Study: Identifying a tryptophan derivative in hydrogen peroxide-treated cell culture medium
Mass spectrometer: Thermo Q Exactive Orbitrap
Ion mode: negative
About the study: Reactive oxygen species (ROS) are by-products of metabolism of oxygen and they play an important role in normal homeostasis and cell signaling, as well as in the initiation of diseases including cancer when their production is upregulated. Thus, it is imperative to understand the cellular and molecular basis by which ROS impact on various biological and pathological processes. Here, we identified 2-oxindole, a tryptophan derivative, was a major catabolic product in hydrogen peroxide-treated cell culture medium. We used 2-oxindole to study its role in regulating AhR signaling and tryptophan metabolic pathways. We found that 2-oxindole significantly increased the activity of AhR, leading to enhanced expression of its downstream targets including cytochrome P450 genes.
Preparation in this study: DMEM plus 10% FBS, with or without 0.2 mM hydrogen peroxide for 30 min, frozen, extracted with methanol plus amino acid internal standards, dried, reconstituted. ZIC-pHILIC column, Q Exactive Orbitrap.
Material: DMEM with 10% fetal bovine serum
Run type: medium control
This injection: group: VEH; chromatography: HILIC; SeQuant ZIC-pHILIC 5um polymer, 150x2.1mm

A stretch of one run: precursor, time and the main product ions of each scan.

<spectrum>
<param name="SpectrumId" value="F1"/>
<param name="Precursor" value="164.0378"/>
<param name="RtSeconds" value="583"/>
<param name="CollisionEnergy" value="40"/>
<mz>63.961 79.956 100.039 164.037 76.969 65.894</mz>
<intensity>1.00 0.86 0.84 0.61 0.55 0.44</intensity>
</spectrum>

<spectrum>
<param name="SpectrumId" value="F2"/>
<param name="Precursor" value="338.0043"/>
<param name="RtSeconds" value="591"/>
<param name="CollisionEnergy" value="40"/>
<mz>216.746 225.325 88.385 56.930 101.561 59.161</mz>
<intensity>1.00 0.17 0.16 0.15 0.14 0.14</intensity>
</spectrum>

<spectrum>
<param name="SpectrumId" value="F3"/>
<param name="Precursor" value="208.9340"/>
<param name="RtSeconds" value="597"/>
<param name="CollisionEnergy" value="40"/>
<mz>90.496 52.844 133.885 159.724 186.987 79.187</mz>
<intensity>1.00 0.78 0.77 0.76 0.74 0.72</intensity>
</spectrum>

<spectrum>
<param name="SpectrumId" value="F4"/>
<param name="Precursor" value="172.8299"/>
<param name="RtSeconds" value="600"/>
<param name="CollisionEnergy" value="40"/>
<mz>172.830 137.184 80.928 92.998 165.143</mz>
<intensity>1.00 0.04 0.04 0.04 0.04</intensity>
</spectrum>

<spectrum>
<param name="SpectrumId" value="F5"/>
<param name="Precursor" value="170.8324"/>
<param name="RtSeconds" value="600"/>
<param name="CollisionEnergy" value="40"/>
<mz>170.832 82.580 88.387 123.530 81.539 114.998 133.885 90.301 77.452</mz>
<intensity>1.00 0.03 0.03 0.03 0.03 0.03 0.03 0.03 0.03</intensity>
</spectrum>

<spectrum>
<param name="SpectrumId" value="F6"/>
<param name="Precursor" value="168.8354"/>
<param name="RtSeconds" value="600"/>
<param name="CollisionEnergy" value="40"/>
<mz>168.835 115.447 71.183 151.638 63.653</mz>
<intensity>1.00 0.07 0.07 0.06 0.05</intensity>
</spectrum>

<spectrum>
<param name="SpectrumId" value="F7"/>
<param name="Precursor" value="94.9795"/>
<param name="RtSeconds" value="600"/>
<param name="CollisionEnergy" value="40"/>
<mz>78.966 62.680 87.157</mz>
<intensity>1.00 0.77 0.77</intensity>
</spectrum>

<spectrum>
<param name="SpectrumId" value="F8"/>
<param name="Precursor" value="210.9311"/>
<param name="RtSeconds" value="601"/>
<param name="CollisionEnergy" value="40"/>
<mz>87.122 187.000 178.219 115.442 117.372 100.562 68.686 119.733 121.243 151.223</mz>
<intensity>1.00 0.96 0.88 0.82 0.81 0.81 0.79 0.79 0.73 0.72</intensity>
</spectrum>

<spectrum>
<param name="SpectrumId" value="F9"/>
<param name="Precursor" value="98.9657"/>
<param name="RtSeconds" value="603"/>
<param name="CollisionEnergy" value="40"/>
<mz>88.387 71.575 83.837 63.949</mz>
<intensity>1.00 0.94 0.83 0.79</intensity>
</spectrum>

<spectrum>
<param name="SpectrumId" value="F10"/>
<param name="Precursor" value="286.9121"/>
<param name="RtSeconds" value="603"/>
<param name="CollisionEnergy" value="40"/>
<mz>217.562 279.340 187.000 142.252 100.565 144.391</mz>
<intensity>1.00 0.20 0.17 0.15 0.14 0.13</intensity>
</spectrum>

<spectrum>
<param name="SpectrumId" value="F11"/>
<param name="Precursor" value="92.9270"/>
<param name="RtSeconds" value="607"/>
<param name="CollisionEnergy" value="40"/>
<mz>92.927 57.531 84.884 52.925 54.133 55.455 64.803</mz>
<intensity>1.00 0.65 0.64 0.63 0.56 0.55 0.51</intensity>
</spectrum>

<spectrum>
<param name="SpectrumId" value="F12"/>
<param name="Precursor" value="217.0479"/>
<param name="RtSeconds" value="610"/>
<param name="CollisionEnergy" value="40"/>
<mz>61.497 55.577 107.406</mz>
<intensity>1.00 0.81 0.79</intensity>
</spectrum>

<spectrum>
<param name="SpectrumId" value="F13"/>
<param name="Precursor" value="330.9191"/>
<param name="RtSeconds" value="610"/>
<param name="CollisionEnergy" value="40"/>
<mz>222.877 52.237 50.462 59.933</mz>
<intensity>1.00 0.32 0.30 0.29</intensity>
</spectrum>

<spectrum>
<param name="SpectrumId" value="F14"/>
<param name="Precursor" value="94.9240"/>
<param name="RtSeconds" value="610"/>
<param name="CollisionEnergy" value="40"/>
<mz>76.969 94.924 51.079</mz>
<intensity>1.00 0.09 0.05</intensity>
</spectrum>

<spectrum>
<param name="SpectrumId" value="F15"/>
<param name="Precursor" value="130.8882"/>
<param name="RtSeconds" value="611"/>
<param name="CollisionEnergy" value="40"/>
<mz>130.888 100.568 62.680 95.421 60.741 116.800 115.455</mz>
<intensity>1.00 0.16 0.16 0.13 0.13 0.12 0.11</intensity>
</spectrum>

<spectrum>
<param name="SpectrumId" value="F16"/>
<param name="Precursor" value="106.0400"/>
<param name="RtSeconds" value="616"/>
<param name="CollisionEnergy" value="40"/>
<mz>106.040 65.013 64.018 64.888</mz>
<intensity>1.00 0.26 0.20 0.16</intensity>
</spectrum>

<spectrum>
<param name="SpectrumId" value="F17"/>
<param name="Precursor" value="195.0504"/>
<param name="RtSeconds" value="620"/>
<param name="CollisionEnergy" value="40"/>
<mz>195.050 75.008 177.040 59.013 129.019 93.109 183.163</mz>
<intensity>1.00 0.59 0.40 0.29 0.27 0.21 0.20</intensity>
</spectrum>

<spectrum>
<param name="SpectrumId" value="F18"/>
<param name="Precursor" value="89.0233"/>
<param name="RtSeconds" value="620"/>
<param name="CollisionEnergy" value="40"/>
<mz>52.172 84.988 51.117 62.678 82.357 50.672</mz>
<intensity>1.00 1.00 0.92 0.90 0.86 0.74</intensity>
</spectrum>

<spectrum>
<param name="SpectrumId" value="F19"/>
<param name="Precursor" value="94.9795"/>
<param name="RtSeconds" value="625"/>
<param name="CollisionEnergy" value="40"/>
<mz>76.969 94.980 84.949 66.002</mz>
<intensity>1.00 0.42 0.03 0.03</intensity>
</spectrum>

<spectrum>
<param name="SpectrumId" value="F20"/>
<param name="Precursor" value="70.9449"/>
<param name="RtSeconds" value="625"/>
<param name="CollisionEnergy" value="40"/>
<mz>54.391 58.064</mz>
<intensity>1.00 0.89</intensity>
</spectrum>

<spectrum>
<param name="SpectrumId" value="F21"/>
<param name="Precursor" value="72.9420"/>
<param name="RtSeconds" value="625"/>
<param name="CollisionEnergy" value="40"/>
<mz>55.744</mz>
<intensity>1.00</intensity>
</spectrum>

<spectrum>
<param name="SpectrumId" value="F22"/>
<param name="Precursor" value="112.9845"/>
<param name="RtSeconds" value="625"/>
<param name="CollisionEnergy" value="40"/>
<mz>68.995 58.545 100.565 75.375 51.291 93.040</mz>
<intensity>1.00 0.11 0.10 0.10 0.10 0.10</intensity>
</spectrum>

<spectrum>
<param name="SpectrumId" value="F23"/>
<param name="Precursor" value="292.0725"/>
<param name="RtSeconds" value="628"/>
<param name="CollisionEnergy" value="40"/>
<mz>187.005 226.266 135.090 196.125 50.962 152.121</mz>
<intensity>1.00 0.78 0.71 0.68 0.64 0.62</intensity>
</spectrum>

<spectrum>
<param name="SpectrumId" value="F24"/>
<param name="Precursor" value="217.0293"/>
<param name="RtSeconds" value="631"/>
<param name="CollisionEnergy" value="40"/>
<mz>115.448 150.629 62.679 56.258 55.619 83.139 64.025 91.273 56.569 54.513</mz>
<intensity>1.00 0.93 0.92 0.91 0.89 0.88 0.88 0.82 0.79 0.77</intensity>
</spectrum>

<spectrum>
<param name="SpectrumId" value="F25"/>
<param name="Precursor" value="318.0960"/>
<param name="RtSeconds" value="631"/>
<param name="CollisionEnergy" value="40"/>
<mz>226.283 96.047 275.988 76.014</mz>
<intensity>1.00 0.96 0.94 0.83</intensity>
</spectrum>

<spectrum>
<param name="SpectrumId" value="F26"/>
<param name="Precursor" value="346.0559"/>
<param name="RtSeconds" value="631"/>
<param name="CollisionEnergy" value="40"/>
<mz>221.050 56.569 78.294 60.767 92.610 51.360</mz>
<intensity>1.00 0.42 0.38 0.35 0.34 0.32</intensity>
</spectrum>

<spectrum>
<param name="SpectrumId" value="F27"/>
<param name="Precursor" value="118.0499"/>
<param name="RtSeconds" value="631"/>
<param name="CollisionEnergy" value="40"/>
<mz>74.024 72.008 115.448 115.440 51.309 100.566</mz>
<intensity>1.00 0.55 0.29 0.28 0.26 0.23</intensity>
</spectrum>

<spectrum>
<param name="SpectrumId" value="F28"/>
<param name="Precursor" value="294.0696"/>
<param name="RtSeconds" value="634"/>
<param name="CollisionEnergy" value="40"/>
<mz>217.468 217.494 133.886 115.447 87.048 113.400 244.124</mz>
<intensity>1.00 0.57 0.27 0.27 0.25 0.23 0.22</intensity>
</spectrum>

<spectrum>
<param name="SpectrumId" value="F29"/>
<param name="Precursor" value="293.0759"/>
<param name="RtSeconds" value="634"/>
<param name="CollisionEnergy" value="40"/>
<mz>226.277 133.889 68.988 85.079</mz>
<intensity>1.00 0.95 0.92 0.77</intensity>
</spectrum>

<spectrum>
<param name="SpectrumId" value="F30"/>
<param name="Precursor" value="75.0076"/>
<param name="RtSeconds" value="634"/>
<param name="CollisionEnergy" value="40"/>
<mz>75.007 68.943 54.950 51.296</mz>
<intensity>1.00 0.46 0.43 0.39</intensity>
</spectrum>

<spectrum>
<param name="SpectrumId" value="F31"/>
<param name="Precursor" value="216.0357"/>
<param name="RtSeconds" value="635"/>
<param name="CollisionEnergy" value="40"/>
<mz>100.562 80.230 62.342 173.640 56.082 81.405 52.763 139.672</mz>
<intensity>1.00 0.95 0.85 0.83 0.80 0.79 0.75 0.71</intensity>
</spectrum>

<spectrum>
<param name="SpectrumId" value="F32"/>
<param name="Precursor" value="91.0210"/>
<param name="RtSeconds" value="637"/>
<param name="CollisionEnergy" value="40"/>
<mz>74.990 91.021 59.966 75.961 74.994</mz>
<intensity>1.00 0.22 0.21 0.18 0.18</intensity>
</spectrum>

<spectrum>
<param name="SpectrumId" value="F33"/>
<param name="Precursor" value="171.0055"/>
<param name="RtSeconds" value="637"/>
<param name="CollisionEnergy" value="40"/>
<mz>78.958 171.006 96.969</mz>
<intensity>1.00 0.15 0.05</intensity>
</spectrum>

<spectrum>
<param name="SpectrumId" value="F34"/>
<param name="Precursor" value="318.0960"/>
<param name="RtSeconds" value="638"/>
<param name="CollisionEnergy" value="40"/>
<mz>217.033 279.342 179.934 84.100</mz>
<intensity>1.00 0.16 0.14 0.13</intensity>
</spectrum>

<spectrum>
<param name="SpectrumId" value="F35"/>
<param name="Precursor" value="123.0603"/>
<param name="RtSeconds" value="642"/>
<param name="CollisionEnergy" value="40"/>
<mz>77.027 75.012 67.041 72.996</mz>
<intensity>1.00 0.84 0.71 0.64</intensity>
</spectrum>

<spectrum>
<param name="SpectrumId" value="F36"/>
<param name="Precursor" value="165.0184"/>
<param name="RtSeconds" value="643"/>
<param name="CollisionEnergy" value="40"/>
<mz>121.028 157.135 110.683 56.569 133.893</mz>
<intensity>1.00 0.17 0.15 0.15 0.14</intensity>
</spectrum>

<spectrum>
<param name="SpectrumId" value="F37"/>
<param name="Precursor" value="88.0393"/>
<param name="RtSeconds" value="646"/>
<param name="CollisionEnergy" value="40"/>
<mz>88.039 57.647</mz>
<intensity>1.00 0.28</intensity>
</spectrum>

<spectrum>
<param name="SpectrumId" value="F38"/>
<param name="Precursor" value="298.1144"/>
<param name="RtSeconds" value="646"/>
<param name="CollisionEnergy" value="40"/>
<mz>220.878 279.347 157.137 58.690 69.837 227.370 102.344</mz>
<intensity>1.00 0.46 0.33 0.31 0.29 0.28 0.26</intensity>
</spectrum>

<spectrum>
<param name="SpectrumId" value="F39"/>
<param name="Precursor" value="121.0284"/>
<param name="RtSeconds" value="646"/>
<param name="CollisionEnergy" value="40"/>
<mz>70.781 97.174</mz>
<intensity>1.00 0.90</intensity>
</spectrum>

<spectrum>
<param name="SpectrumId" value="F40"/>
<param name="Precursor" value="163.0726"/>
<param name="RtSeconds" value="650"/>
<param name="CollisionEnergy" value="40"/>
<mz>163.073 100.056 145.049 116.063 145.034 54.073</mz>
<intensity>1.00 0.36 0.34 0.13 0.10 0.10</intensity>
</spectrum>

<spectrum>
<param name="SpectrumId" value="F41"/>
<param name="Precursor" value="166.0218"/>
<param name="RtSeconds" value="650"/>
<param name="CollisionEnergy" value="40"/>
<mz>122.032 79.956 157.131</mz>
<intensity>1.00 0.46 0.29</intensity>
</spectrum>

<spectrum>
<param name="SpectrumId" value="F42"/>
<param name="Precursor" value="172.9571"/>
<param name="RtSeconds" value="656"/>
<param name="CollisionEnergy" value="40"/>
<mz>154.947 172.957 60.504 68.801 70.330</mz>
<intensity>1.00 0.17 0.06 0.06 0.06</intensity>
</spectrum>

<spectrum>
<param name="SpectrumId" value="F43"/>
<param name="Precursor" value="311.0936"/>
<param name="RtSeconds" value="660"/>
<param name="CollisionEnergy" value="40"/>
<mz>217.168 131.103 157.130 168.968 183.954 82.897</mz>
<intensity>1.00 0.14 0.13 0.13 0.12 0.11</intensity>
</spectrum>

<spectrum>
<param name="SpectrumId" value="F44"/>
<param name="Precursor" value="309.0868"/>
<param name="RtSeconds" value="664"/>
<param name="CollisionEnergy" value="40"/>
<mz>216.894 265.470 100.564 66.806 69.574</mz>
<intensity>1.00 0.16 0.14 0.13 0.11</intensity>
</spectrum>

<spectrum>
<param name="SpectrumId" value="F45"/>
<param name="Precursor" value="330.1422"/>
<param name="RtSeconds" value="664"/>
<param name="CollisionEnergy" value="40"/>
<mz>216.897 216.870 226.269 274.811 198.927 209.137</mz>
<intensity>1.00 0.58 0.20 0.19 0.19 0.18</intensity>
</spectrum>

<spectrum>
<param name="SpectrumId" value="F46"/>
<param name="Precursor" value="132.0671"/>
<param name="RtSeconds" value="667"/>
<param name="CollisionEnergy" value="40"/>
<mz>132.066 109.164 109.523 50.692</mz>
<intensity>1.00 0.36 0.32 0.32</intensity>
</spectrum>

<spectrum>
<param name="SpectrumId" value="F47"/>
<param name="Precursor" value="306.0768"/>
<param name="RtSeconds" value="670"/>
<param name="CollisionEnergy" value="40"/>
<mz>217.257 267.077 112.958 243.781 223.773</mz>
<intensity>1.00 0.15 0.15 0.15 0.14</intensity>
</spectrum>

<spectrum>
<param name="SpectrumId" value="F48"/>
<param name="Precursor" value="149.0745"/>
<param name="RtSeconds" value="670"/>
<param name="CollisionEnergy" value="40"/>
<mz>105.065 131.063 149.075 131.045</mz>
<intensity>1.00 1.00 0.84 0.72</intensity>
</spectrum>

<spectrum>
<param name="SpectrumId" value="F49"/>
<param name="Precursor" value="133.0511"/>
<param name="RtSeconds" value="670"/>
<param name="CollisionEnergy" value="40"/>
<mz>133.052 86.655 55.730</mz>
<intensity>1.00 0.49 0.47</intensity>
</spectrum>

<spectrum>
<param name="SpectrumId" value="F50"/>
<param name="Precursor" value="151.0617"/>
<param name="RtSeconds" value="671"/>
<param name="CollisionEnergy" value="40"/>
<mz>106.068 133.051 151.062 92.311 117.698 79.510 94.705</mz>
<intensity>1.00 0.64 0.31 0.11 0.09 0.09 0.09</intensity>
</spectrum>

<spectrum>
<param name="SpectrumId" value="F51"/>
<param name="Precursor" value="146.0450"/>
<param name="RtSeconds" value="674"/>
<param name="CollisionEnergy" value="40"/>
<mz>102.055 133.887 75.045 62.900</mz>
<intensity>1.00 0.32 0.32 0.30</intensity>
</spectrum>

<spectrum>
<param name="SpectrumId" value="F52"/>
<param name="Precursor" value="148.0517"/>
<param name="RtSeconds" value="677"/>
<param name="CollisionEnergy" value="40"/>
<mz>104.062 130.041 103.059 148.052</mz>
<intensity>1.00 0.54 0.14 0.14</intensity>
</spectrum>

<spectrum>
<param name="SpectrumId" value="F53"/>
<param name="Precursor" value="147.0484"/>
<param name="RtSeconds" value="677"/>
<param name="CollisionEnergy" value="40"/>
<mz>103.058 129.037 147.048 73.869 88.676</mz>
<intensity>1.00 0.63 0.30 0.12 0.11</intensity>
</spectrum>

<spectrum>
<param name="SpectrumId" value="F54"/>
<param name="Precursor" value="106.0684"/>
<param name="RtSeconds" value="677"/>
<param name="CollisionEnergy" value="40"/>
<mz>106.068 64.018 52.173 66.396 51.818</mz>
<intensity>1.00 0.43 0.38 0.34 0.33</intensity>
</spectrum>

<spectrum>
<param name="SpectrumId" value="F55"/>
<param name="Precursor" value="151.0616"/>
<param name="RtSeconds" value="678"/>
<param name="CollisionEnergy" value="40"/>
<mz>107.065 134.048 78.958 88.039</mz>
<intensity>1.00 0.53 0.12 0.08</intensity>
</spectrum>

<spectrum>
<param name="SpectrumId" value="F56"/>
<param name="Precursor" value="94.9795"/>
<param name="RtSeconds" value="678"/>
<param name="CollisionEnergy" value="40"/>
<mz>78.958 52.516 74.196 53.764</mz>
<intensity>1.00 0.05 0.05 0.05</intensity>
</spectrum>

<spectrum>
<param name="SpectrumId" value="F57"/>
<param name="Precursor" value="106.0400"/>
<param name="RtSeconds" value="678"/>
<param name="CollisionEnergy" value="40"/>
<mz>65.013 50.746 62.678 67.368 103.964</mz>
<intensity>1.00 0.66 0.64 0.62 0.60</intensity>
</spectrum>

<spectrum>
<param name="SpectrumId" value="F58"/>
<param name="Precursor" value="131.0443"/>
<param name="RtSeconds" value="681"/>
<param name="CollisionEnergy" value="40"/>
<mz>131.045 100.995 82.989 70.998</mz>
<intensity>1.00 0.31 0.31 0.30</intensity>
</spectrum>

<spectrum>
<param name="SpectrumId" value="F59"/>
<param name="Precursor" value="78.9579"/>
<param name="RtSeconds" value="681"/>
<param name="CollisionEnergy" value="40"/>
<mz>78.958</mz>
<intensity>1.00</intensity>
</spectrum>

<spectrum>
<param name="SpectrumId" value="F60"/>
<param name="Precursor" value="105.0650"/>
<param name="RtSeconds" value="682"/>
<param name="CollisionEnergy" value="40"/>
<mz>56.568 82.146 77.292 60.919</mz>
<intensity>1.00 0.78 0.71 0.68</intensity>
</spectrum>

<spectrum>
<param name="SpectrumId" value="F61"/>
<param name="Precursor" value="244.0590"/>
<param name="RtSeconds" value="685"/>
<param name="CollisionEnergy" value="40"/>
<mz>218.503 230.358 188.942 209.360 63.099 134.456 69.401 107.958</mz>
<intensity>1.00 0.20 0.18 0.17 0.16 0.16 0.16 0.15</intensity>
</spectrum>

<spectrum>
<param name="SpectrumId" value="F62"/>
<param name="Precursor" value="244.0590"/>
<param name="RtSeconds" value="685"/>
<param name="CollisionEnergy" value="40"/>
<mz>220.682 220.657 226.268 100.567 80.259 76.712 100.623 167.519 115.444 98.708 67.250</mz>
<intensity>1.00 0.70 0.54 0.52 0.47 0.46 0.44 0.44 0.44 0.42 0.39</intensity>
</spectrum>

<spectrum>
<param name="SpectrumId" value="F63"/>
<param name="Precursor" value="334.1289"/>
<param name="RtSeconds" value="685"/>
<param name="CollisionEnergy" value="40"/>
<mz>220.773 220.749 226.273 159.150 235.154 94.017 79.023 268.181</mz>
<intensity>1.00 0.88 0.54 0.50 0.48 0.43 0.41 0.39</intensity>
</spectrum>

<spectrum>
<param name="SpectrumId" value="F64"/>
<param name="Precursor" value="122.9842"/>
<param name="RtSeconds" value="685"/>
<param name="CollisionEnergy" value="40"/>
<mz>78.958 64.172 115.448 62.680 68.469 88.145 69.614</mz>
<intensity>1.00 0.06 0.06 0.06 0.06 0.06 0.05</intensity>
</spectrum>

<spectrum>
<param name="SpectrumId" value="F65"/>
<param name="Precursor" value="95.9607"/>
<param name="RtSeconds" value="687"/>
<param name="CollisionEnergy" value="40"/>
<mz>78.958 77.968 62.998</mz>
<intensity>1.00 0.13 0.05</intensity>
</spectrum>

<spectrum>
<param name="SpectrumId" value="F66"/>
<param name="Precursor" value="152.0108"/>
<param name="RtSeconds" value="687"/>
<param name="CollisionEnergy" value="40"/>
<mz>107.065 78.958 134.048 96.969</mz>
<intensity>1.00 0.64 0.55 0.38</intensity>
</spectrum>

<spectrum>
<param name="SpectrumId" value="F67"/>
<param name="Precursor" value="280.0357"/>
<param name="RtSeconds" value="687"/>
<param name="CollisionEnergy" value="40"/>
<mz>133.888 161.889 81.094</mz>
<intensity>1.00 0.72 0.67</intensity>
</spectrum>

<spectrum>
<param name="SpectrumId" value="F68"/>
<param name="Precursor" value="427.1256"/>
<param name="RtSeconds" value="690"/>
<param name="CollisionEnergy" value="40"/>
<mz>215.792 215.817 187.008 331.196 251.061 376.371 350.819 60.892 422.466</mz>
<intensity>1.00 0.15 0.14 0.11 0.11 0.11 0.11 0.10 0.10</intensity>
</spectrum>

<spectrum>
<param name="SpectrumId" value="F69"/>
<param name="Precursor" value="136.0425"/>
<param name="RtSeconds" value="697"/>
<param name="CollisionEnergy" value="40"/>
<mz>91.049 119.016 136.043 74.023 118.032 70.094 104.993</mz>
<intensity>1.00 0.30 0.28 0.22 0.07 0.04 0.04</intensity>
</spectrum>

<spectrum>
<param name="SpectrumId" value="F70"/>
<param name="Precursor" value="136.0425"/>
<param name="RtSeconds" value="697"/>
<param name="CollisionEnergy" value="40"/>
<mz>92.046 119.016 74.023 116.903</mz>
<intensity>1.00 0.25 0.15 0.05</intensity>
</spectrum>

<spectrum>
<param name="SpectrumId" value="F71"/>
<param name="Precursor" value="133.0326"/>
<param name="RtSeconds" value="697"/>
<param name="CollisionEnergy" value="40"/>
<mz>89.043 133.033 88.039 116.006 72.016</mz>
<intensity>1.00 0.40 0.34 0.29 0.23</intensity>
</spectrum>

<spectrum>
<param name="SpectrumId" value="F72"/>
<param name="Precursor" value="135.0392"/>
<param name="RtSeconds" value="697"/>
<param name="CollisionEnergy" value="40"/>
<mz>90.046 135.040 91.049 118.013 124.153 54.965</mz>
<intensity>1.00 0.57 0.45 0.42 0.20 0.17</intensity>
</spectrum>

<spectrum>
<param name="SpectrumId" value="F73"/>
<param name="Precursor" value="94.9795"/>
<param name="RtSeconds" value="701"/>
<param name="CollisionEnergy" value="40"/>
<mz>76.969 94.979</mz>
<intensity>1.00 0.46</intensity>
</spectrum>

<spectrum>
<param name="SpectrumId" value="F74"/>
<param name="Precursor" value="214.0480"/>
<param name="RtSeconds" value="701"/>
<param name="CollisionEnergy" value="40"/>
<mz>78.958 214.048 140.011 152.995 52.904</mz>
<intensity>1.00 0.65 0.56 0.14 0.07</intensity>
</spectrum>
